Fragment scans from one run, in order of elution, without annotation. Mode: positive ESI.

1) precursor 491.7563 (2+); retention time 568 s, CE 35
mz, RelativeIntensity
70.0658, 100
84.0814, 14
86.0607, 17
127.0867, 91
129.1024, 19
147.0764, 11
155.0815, 31
171.0765, 17
828.4307, 27
829.4361, 17

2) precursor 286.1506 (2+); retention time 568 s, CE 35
mz, RelativeIntensity
70.0658, 28
116.0709, 21
127.0867, 10
154.0611, 13
175.1190, 8
227.1026, 15
252.0977, 10
269.1245, 10
286.1508, 100
416.2248, 10

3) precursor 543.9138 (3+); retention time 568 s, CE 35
mz, RelativeIntensity
145.0608, 79
171.0764, 100
173.0556, 64
312.1664, 53
329.1932, 72
460.2334, 69
671.8314, 65
729.3426, 78
729.8454, 64
743.3864, 60

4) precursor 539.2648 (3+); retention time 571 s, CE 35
mz, RelativeIntensity
143.0815, 58
171.0764, 91
244.1655, 100
295.6557, 59
301.1869, 97
372.2244, 75
442.7277, 69
501.2495, 66
528.3127, 62
643.3419, 82

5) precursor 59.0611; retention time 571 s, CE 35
mz, RelativeIntensity
58.0659, 1
59.0611, 100

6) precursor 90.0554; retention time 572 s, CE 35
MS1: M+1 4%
mz, RelativeIntensity
56.0526, 21
58.0636, 22
64.9866, 21
65.0597, 21
72.0451, 32
72.0814, 51
90.0555, 100

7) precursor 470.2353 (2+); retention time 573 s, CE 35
mz, RelativeIntensity
70.0658, 100
90.0554, 24
147.0764, 46
171.0763, 29
197.1032, 31
361.6825, 29
427.2409, 31
455.2356, 33
597.3102, 22
625.3046, 59

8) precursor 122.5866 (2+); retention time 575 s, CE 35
mz, RelativeIntensity
54.8580, 7
68.4056, 6
70.0658, 100
80.0500, 13
84.0813, 79
96.0445, 6
130.0865, 22
202.4106, 16
202.4219, 12
229.0411, 7

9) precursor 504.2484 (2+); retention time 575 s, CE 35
mz, RelativeIntensity
70.0658, 100
86.0606, 28
148.0605, 30
171.0764, 28
197.1035, 41
214.1294, 25
260.1239, 28
357.1765, 24
623.3270, 26
651.3204, 36

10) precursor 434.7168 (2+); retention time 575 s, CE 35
mz, RelativeIntensity
70.0658, 100
86.0606, 20
129.1022, 16
171.0761, 15
197.1029, 17
244.1288, 18
427.2403, 13
455.2352, 19
625.3043, 30
626.3065, 14

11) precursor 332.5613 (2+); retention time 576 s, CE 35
mz, RelativeIntensity
70.0657, 11
84.0814, 7
97.0288, 14
123.0554, 96
129.1023, 9
136.0618, 100
147.0765, 5
244.1328, 8
348.0699, 8
428.0369, 6

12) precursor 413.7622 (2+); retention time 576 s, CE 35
mz, RelativeIntensity
70.0658, 100
86.0969, 100
120.0809, 81
129.1023, 54
226.1549, 61
233.1647, 69
244.1655, 60
283.6865, 40
323.2076, 23
566.3660, 39

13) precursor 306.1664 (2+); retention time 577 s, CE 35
mz, RelativeIntensity
70.0658, 100
84.0449, 15
101.0714, 16
127.0868, 63
155.0815, 28
159.0763, 12
175.1187, 22
329.1931, 36
440.2241, 16
457.2520, 34

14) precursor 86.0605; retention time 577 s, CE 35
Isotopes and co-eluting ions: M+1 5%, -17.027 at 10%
mz, RelativeIntensity
53.0030, 2
68.0502, 5
69.0342, 100
77.0108, 1
86.0606, 38

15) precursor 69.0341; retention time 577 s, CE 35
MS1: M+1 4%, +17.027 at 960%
mz, RelativeIntensity
53.0030, 26
53.9982, 2
55.8544, 2
57.0982, 2
58.0431, 2
60.3763, 2
62.5600, 2
65.2281, 2
65.2469, 2
69.0342, 100

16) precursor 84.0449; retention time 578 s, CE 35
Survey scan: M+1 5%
mz, RelativeIntensity
56.0503, 49
84.0449, 100

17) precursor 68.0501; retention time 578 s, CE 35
mz, RelativeIntensity
53.0030, 7
53.9833, 2
54.0789, 2
56.0486, 2
57.9779, 2
58.1045, 2
58.1160, 2
62.6981, 2
65.1425, 2
68.0502, 100

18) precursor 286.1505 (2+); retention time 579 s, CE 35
mz, RelativeIntensity
70.0658, 25
116.0708, 18
127.0867, 7
154.0611, 13
175.1189, 8
227.1025, 15
252.0978, 9
269.1243, 9
286.1507, 100
416.2246, 7

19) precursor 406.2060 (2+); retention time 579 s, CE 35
mz, RelativeIntensity
70.0658, 100
84.0812, 12
86.0607, 22
129.1024, 18
171.0761, 13
187.1077, 77
197.1031, 24
357.1769, 13
427.2408, 29
455.2343, 17

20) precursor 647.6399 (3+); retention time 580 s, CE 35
mz, RelativeIntensity
171.0764, 15
409.1829, 11
426.2091, 30
598.2577, 16
647.6398, 100
671.8289, 25
743.3899, 14
757.8525, 18
758.3550, 13
1042.4988, 12

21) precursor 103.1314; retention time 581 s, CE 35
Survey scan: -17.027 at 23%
mz, RelativeIntensity
68.0501, 3
69.0342, 23
86.0606, 26
87.0446, 100

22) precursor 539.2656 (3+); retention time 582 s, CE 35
mz, RelativeIntensity
129.1024, 53
143.0815, 60
171.0764, 91
244.1658, 80
295.6558, 49
300.0626, 50
301.1864, 100
372.2241, 60
528.3145, 54
643.3417, 66

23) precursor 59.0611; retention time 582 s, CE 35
mz, RelativeIntensity
55.9976, 1
59.0611, 100

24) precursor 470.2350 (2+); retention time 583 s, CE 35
mz, RelativeIntensity
70.0658, 100
86.0606, 28
104.0709, 23
147.0763, 46
171.0763, 23
197.1033, 33
361.6816, 27
427.2402, 24
455.2363, 37
625.3041, 53

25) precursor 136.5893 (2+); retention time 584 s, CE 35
mz, RelativeIntensity
58.1733, 3
60.0563, 12
65.1024, 3
70.0658, 100
71.0692, 5
116.0709, 15
130.0976, 6
158.0922, 6
175.1189, 28
202.9579, 6

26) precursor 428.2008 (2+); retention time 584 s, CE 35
mz, RelativeIntensity
70.0658, 100
90.0553, 66
127.0867, 34
129.1025, 31
141.0659, 26
159.0765, 36
187.0714, 28
244.1655, 54
278.1467, 31
329.1929, 30

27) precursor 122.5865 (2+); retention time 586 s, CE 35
mz, RelativeIntensity
67.0549, 3
70.0658, 100
71.0692, 5
80.0501, 3
84.0813, 86
85.0848, 3
130.0864, 26
147.1129, 3
153.1023, 3
204.8020, 3

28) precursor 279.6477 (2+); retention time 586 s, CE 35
mz, RelativeIntensity
57.0707, 5
70.0658, 15
84.0815, 6
127.0867, 10
129.1024, 7
130.0864, 5
149.0234, 100
150.0268, 8
262.1285, 15
404.2139, 9

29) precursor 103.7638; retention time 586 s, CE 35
mz, RelativeIntensity
68.0502, 2
69.0342, 23
86.0606, 23
87.0446, 100

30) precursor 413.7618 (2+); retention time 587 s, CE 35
mz, RelativeIntensity
70.0658, 90
86.0969, 100
104.0710, 28
120.0809, 82
129.1023, 51
226.1548, 60
233.1646, 68
244.1655, 54
283.6865, 35
566.3652, 53

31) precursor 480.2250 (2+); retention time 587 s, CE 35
mz, RelativeIntensity
70.0658, 43
84.0813, 24
86.0606, 39
101.0713, 50
129.0660, 29
129.1023, 100
173.0558, 34
186.1235, 24
299.1722, 36
588.2985, 66

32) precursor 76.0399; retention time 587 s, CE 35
mz, RelativeIntensity
50.9364, 23
52.6324, 18
62.6607, 21
62.7366, 19
65.1865, 20
65.2872, 18
70.5855, 22
70.7002, 22
73.6692, 21
76.0399, 100

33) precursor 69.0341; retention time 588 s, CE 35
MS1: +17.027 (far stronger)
mz, RelativeIntensity
53.0030, 27
53.9982, 4
60.2086, 2
62.6749, 2
65.0214, 2
65.0395, 2
65.0587, 2
65.0639, 2
65.0809, 2
69.0342, 100

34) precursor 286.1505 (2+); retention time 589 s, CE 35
mz, RelativeIntensity
70.0658, 28
110.0716, 9
116.0708, 17
127.0867, 11
154.0611, 11
227.1025, 16
252.0978, 8
269.1242, 9
286.1507, 100
416.2247, 10

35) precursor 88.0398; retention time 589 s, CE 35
mz, RelativeIntensity
56.0832, 21
68.0214, 22
70.0376, 100
88.0399, 33

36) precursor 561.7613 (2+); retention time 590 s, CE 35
mz, RelativeIntensity
86.0606, 42
155.0817, 30
171.0765, 62
201.0871, 33
211.1080, 33
260.1238, 100
329.1570, 54
357.1768, 87
432.2048, 32
766.3466, 96

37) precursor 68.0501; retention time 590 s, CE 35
mz, RelativeIntensity
53.0030, 9
53.5176, 1
62.6837, 2
65.0228, 2
65.1015, 1
65.1452, 1
65.1814, 1
65.1899, 1
68.0502, 100

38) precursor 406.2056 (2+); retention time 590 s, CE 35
mz, RelativeIntensity
70.0658, 100
84.0812, 19
86.0606, 23
129.1022, 21
171.0764, 15
187.1077, 84
197.1030, 23
244.1287, 15
427.2413, 26
455.2358, 20

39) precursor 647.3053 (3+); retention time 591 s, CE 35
mz, RelativeIntensity
171.0765, 18
409.1835, 16
426.2092, 38
598.2567, 19
647.3054, 100
671.8306, 31
672.3310, 19
757.8530, 20
758.3579, 15
758.8552, 14

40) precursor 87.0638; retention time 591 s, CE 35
mz, RelativeIntensity
53.0030, 2
68.0501, 6
69.0342, 100
70.0375, 10

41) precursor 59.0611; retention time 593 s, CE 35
mz, RelativeIntensity
53.9619, 1
54.0230, 1
55.9460, 1
55.9848, 1
56.0064, 1
59.0611, 100

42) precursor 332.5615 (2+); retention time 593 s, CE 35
mz, RelativeIntensity
70.0658, 14
84.0814, 8
97.0289, 14
123.0555, 100
129.1024, 15
136.0619, 84
147.1130, 7
175.1186, 9
203.4682, 8
244.1333, 11

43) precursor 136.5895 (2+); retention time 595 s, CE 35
mz, RelativeIntensity
60.0564, 12
70.0658, 100
71.0691, 4
112.0873, 3
116.0709, 17
130.0976, 8
144.0656, 3
157.1085, 2
158.0924, 8
175.1190, 33

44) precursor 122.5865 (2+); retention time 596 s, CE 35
mz, RelativeIntensity
67.0550, 3
70.0658, 100
71.0691, 3
77.0554, 3
80.0500, 2
84.0813, 79
85.0847, 3
130.0864, 26
147.1131, 3
153.1023, 4

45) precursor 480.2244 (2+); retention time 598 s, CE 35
mz, RelativeIntensity
70.0658, 72
86.0606, 59
101.0712, 43
129.0661, 43
129.1024, 100
155.0814, 37
173.0557, 45
189.0869, 40
299.1718, 44
588.2990, 59

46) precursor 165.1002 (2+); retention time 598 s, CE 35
mz, RelativeIntensity
60.0564, 9
70.0658, 79
116.0709, 12
127.0868, 7
136.5896, 49
137.0914, 8
158.0925, 11
175.1190, 100
176.1228, 6
272.1718, 17

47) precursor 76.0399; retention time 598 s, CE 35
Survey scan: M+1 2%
mz, RelativeIntensity
55.2387, 5
60.3933, 7
65.2617, 6
67.9151, 6
67.9335, 6
67.9358, 6
67.9393, 6
70.7147, 6
70.8113, 6
76.0400, 100

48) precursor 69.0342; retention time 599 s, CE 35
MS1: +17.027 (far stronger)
mz, RelativeIntensity
53.0030, 26
53.9982, 3
58.3431, 3
60.3649, 3
62.5807, 3
62.7102, 3
62.7293, 4
65.1512, 3
65.1799, 3
69.0342, 100

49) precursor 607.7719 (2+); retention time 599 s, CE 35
mz, RelativeIntensity
86.0606, 32
127.0867, 8
155.0817, 8
171.0763, 10
189.0870, 100
714.3157, 8
998.4601, 8
999.4663, 6
1026.4595, 13
1027.4581, 8

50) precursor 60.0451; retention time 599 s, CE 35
mz, RelativeIntensity
58.9900, 1
59.0611, 100
60.0451, 36
60.0564, 6
60.0815, 2

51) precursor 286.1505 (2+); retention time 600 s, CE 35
mz, RelativeIntensity
70.0658, 36
110.0714, 10
116.0708, 19
127.0868, 15
154.0611, 11
227.1023, 14
252.0978, 9
269.1243, 8
286.1508, 100
416.2245, 10

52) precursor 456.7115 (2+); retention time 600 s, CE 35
mz, RelativeIntensity
70.0658, 100
75.0559, 38
84.0450, 22
127.0867, 50
129.1023, 37
155.0814, 28
169.0604, 38
186.0874, 22
212.0950, 69
229.1181, 32

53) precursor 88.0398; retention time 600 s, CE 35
mz, RelativeIntensity
56.0306, 35
58.0282, 30
58.0298, 34
64.0301, 28
70.0375, 100
70.0659, 58
72.0451, 33
88.0398, 88

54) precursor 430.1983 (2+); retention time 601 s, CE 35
mz, RelativeIntensity
70.0658, 100
84.0813, 11
86.0605, 14
102.0553, 9
127.0868, 13
129.1026, 29
155.0815, 15
171.0764, 11
187.1078, 40
212.0957, 12

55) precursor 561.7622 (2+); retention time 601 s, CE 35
mz, RelativeIntensity
86.0606, 51
129.1022, 37
143.0815, 27
171.0764, 60
260.1241, 82
329.1568, 56
357.1771, 89
432.2018, 33
766.3455, 100
767.3504, 36

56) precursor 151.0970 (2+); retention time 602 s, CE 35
mz, RelativeIntensity
70.0658, 100
84.0813, 41
122.5866, 39
123.0883, 6
127.0868, 7
129.1023, 14
130.0863, 43
131.0897, 4
147.1128, 29
244.1656, 7

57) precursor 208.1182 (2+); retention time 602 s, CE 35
mz, RelativeIntensity
70.0657, 100
75.0559, 25
84.0449, 27
84.0814, 56
127.0505, 71
130.0863, 28
162.5813, 55
203.8002, 48
244.1653, 37
304.8775, 49

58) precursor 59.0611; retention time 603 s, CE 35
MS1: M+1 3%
mz, RelativeIntensity
58.0659, 1
59.0349, 1
59.0611, 100

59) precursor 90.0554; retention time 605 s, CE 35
mz, RelativeIntensity
52.8999, 14
67.9270, 15
72.0451, 100
72.0814, 84
90.0553, 53

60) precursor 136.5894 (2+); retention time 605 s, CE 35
mz, RelativeIntensity
60.0563, 12
70.0658, 100
71.0691, 4
112.0872, 3
116.0708, 17
130.0976, 9
144.0655, 2
158.0924, 9
175.1189, 34
176.1229, 2

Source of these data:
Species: Bacteroides thetaiotaomicron
Acquired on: Thermo Q-Exactive HF
Time: 24 h
Material: microbial cells
Method: HILIC-HRMS
Strain: ATCC 29148
Treatment: 13C-labelled inulin tracer
Study: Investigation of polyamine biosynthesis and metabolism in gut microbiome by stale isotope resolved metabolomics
